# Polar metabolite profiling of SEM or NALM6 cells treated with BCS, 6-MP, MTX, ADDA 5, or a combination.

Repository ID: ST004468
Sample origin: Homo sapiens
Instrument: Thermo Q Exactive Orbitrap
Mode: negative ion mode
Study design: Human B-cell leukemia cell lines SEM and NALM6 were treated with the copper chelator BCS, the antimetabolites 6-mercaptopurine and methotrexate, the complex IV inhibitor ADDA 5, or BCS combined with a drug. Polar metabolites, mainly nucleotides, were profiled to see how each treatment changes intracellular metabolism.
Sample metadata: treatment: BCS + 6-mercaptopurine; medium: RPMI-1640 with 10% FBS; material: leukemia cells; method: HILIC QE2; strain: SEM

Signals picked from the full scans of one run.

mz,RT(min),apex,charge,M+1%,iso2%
201.041,12.64,2.4e5,-,-,-
219.015,12.64,2.1e5,-,-,-
369.000,12.64,1.9e5,-,-,-
94.981,12.66,2.5e6,-,-,-
421.063,12.66,5.1e5,1,16,6
96.960,12.69,1.5e6,-,-,-
116.984,12.69,1.4e6,-,-,-
382.063,12.69,8.1e5,1,15,4
247.010,12.69,5.3e5,-,-,-
274.057,12.69,3.4e5,-,-,-
382.052,12.69,2.2e5,1,18,-
344.977,12.71,2.7e5,-,-,-
197.912,12.71,4.3e5,-,-,-
380.052,12.71,3.9e5,-,-,-
140.037,12.71,2.4e5,-,-,-
360.058,12.73,2.1e5,1,8,-
381.049,12.74,1.6e6,-,-,-
335.062,12.74,1.1e6,1,15,4
243.063,12.74,2.6e5,-,-,-
402.046,12.76,7.3e5,-,-,-
337.042,12.76,4.0e5,-,-,-
326.061,12.76,3.4e5,1,6,-
151.995,12.76,1.9e6,-,-,-
153.991,12.76,5.2e5,-,-,-
184.026,12.76,2.5e5,-,-,-
286.068,12.78,1.9e6,1,12,-
287.052,12.78,2.2e5,1,4,23
378.028,12.79,1.6e6,1,11,5
305.082,12.79,4.5e5,1,16,-
166.016,12.79,3.0e5,-,-,-
291.036,12.79,2.1e5,-,-,-
135.988,12.81,8.8e5,-,-,-
124.995,12.81,8.0e5,-,-,-
219.969,12.81,6.3e5,-,-,-
418.963,12.81,3.2e5,-,-,-
390.068,12.83,2.5e5,1,21,-
110.992,12.84,2.3e6,1,6,-
108.005,12.84,2.3e6,1,9,7
136.995,12.84,8.9e5,-,-,-
138.987,12.84,8.0e5,-,-,-
168.985,12.84,7.0e5,-,-,-
125.008,12.84,3.5e5,-,-,-
167.990,12.84,3.1e5,-,-,-
139.995,12.84,3.0e5,-,-,-
124.988,12.84,2.2e5,-,-,-
330.047,12.84,2.2e5,1,8,-
351.057,12.84,2.1e5,-,-,-
199.991,12.86,2.0e6,-,-,-
197.979,12.86,1.6e6,-,-,-
200.986,12.86,1.0e6,-,-,-
319.031,12.86,7.3e5,-,-,-
107.992,12.86,6.5e5,-,-,-
251.041,12.86,3.1e5,-,-,-
259.046,12.86,2.6e5,-,-,-
462.061,12.86,2.2e5,-,-,-
267.072,12.86,2.2e5,-,-,-
177.041,12.86,2.0e5,-,-,-
215.978,12.89,3.7e5,-,-,-
153.947,12.89,3.6e5,-,-,-
339.057,12.89,3.3e5,1,18,-
372.058,12.89,1.9e5,1,29,-
197.980,12.91,1.2e6,-,-,-
153.992,12.91,5.9e5,-,-,-
461.058,12.94,1.3e6,-,-,-
226.019,12.94,3.6e5,1,15,-
287.041,12.94,3.1e5,1,15,-
458.903,12.94,3.1e5,-,-,-
169.993,12.96,1.2e6,-,-,-
236.998,12.96,3.1e5,-,-,-
153.948,12.96,1.9e5,-,-,-
94.981,12.99,2.7e6,-,-,-
121.031,12.99,3.5e5,-,-,-
349.042,12.99,3.1e5,-,-,-
516.966,13.01,1.9e5,-,-,-
304.031,13.06,2.0e5,-,-,-
134.995,13.06,2.0e5,-,-,-
260.041,13.06,1.9e5,1,13,-
427.054,13.14,4.8e5,1,15,-
256.955,13.16,8.1e5,-,-,-
221.031,13.16,2.3e5,-,-,-
337.042,13.19,1.3e6,1,12,4
278.980,13.19,1.9e5,-,-,-
172.026,13.21,7.1e5,1,7,-
138.966,13.21,4.2e5,-,-,-
521.984,13.26,1.1e6,-,-,-
543.952,13.26,5.4e5,-,-,-
388.945,13.29,2.1e5,-,-,-
271.473,13.31,2.0e5,-,-,-
141.021,13.34,7.0e5,1,7,-
219.015,13.42,7.5e5,1,9,-
345.058,13.42,6.5e5,1,13,-
80.965,13.42,6.5e5,-,-,-
379.012,13.44,8.2e5,-,-,-
289.020,13.44,1.9e5,-,-,-
94.981,13.47,2.5e6,-,-,-
349.042,13.47,2.5e5,1,14,-
199.009,13.57,4.5e5,-,-,-
173.010,13.62,3.4e5,1,7,-
135.031,13.65,7.9e5,-,-,-
161.010,13.70,1.9e5,-,-,-
337.042,13.72,9.6e5,1,13,4
117.021,13.80,3.3e5,-,-,-
394.063,13.83,2.9e5,1,17,-
345.058,14.00,4.9e5,1,15,-
319.031,14.00,3.4e5,1,14,-
342.045,14.03,7.8e5,1,11,-
111.010,14.03,7.0e5,1,7,-
110.026,14.03,5.3e5,-,-,-
373.042,14.03,3.8e5,1,14,-
216.052,14.03,2.3e5,-,-,-
240.052,14.06,1.1e6,1,13,-
418.030,14.06,2.0e5,1,14,8
364.027,14.06,1.9e5,-,-,-
335.062,14.13,5.9e5,1,15,-
273.062,14.13,4.0e5,-,-,-
217.036,14.13,2.4e5,-,-,-
165.021,14.13,2.0e5,-,-,-
275.041,14.18,2.4e5,1,13,-
308.026,14.23,4.0e5,1,11,-
185.988,14.26,2.0e5,-,-,-
229.977,14.34,2.2e5,-,-,-
347.026,14.59,1.2e6,-,-,-
173.105,14.80,2.6e6,1,7,-
131.084,14.80,1.2e6,-,-,-
183.114,14.80,1.1e6,-,-,-
138.095,14.80,4.3e5,-,-,-
178.061,14.80,3.0e5,-,-,-
195.087,14.82,3.1e5,1,7,-
147.031,14.85,6.7e5,-,-,-
116.930,14.95,8.5e5,-,-,-
194.907,14.95,4.2e5,-,-,-
519.050,14.98,3.2e5,1,20,8
254.982,15.10,2.8e5,1,8,4
94.981,15.36,2.2e6,-,-,-
214.000,15.39,9.6e5,1,8,-
135.031,15.57,6.0e5,-,-,-
170.011,15.57,5.2e5,-,-,-
91.022,15.70,3.6e5,-,-,-
135.031,15.83,6.1e5,-,-,-
378.988,15.85,7.9e5,1,15,2
111.010,15.85,4.7e5,-,-,-
322.981,15.92,2.4e5,-,-,-
94.981,15.93,2.2e6,-,-,-
101.025,15.93,3.6e5,-,-,-
432.942,15.93,2.5e5,1,22,-
168.985,15.93,2.0e5,-,-,-
366.971,15.98,2.8e5,-,-,-
80.965,16.01,6.1e5,-,-,-
89.024,16.01,3.7e5,-,-,-
121.031,16.19,2.7e5,1,7,-
335.008,16.23,2.0e5,-,-,-
141.003,16.24,2.0e5,-,-,-
80.965,16.26,5.6e5,-,-,-
111.010,16.39,4.5e5,-,-,-
363.977,16.62,7.5e5,1,16,1
111.010,16.68,4.3e5,-,-,-
91.022,16.70,3.4e5,-,-,-
135.031,16.78,6.1e5,-,-,-
101.025,16.78,3.3e5,1,4,-
89.024,16.86,3.3e5,-,-,-
94.981,16.91,2.1e6,-,-,-
118.943,16.94,3.0e5,-,-,-
94.981,16.99,2.0e6,-,-,-
80.965,17.02,5.4e5,-,-,-
154.949,17.02,1.9e5,-,-,-
89.024,17.04,3.3e5,-,-,-
172.959,17.04,2.7e5,-,-,-
91.022,17.12,3.1e5,-,-,-
91.022,17.38,2.7e5,-,-,-
111.010,17.43,4.2e5,-,-,-
101.025,17.53,3.3e5,-,-,-
135.031,17.77,5.8e5,-,-,-
80.965,17.77,5.2e5,-,-,-
111.010,17.92,3.9e5,-,-,-
94.981,17.95,1.9e6,-,-,-
105.020,17.95,3.8e5,-,-,-
94.981,18.18,1.9e6,-,-,-
89.024,18.18,3.4e5,-,-,-
101.025,18.21,3.0e5,-,-,-
94.993,18.23,1.9e5,-,-,-
96.988,18.54,9.6e5,-,-,-
111.010,18.54,4.3e5,-,-,-
121.031,18.54,3.1e5,-,-,-
365.993,18.54,2.7e5,1,18,-
94.981,18.56,2.2e6,-,-,-
789.407,18.56,2.7e5,-,-,-
162.953,18.59,3.8e5,-,-,-
122.964,18.59,2.1e5,-,-,-
80.012,18.61,1.3e6,-,-,-
767.418,18.64,3.6e5,-,-,-
122.973,18.66,2.3e5,-,-,-
229.026,18.66,2.2e5,-,-,-
94.981,18.69,2.1e6,-,-,-
228.944,18.69,7.0e5,-,-,-
162.905,18.69,3.1e5,-,-,-
228.917,18.69,2.3e5,-,-,-
228.838,18.69,2.0e5,-,-,-
182.924,18.71,4.0e5,-,-,-
248.895,18.71,3.4e5,-,-,-
772.749,18.71,3.2e5,-,-,-
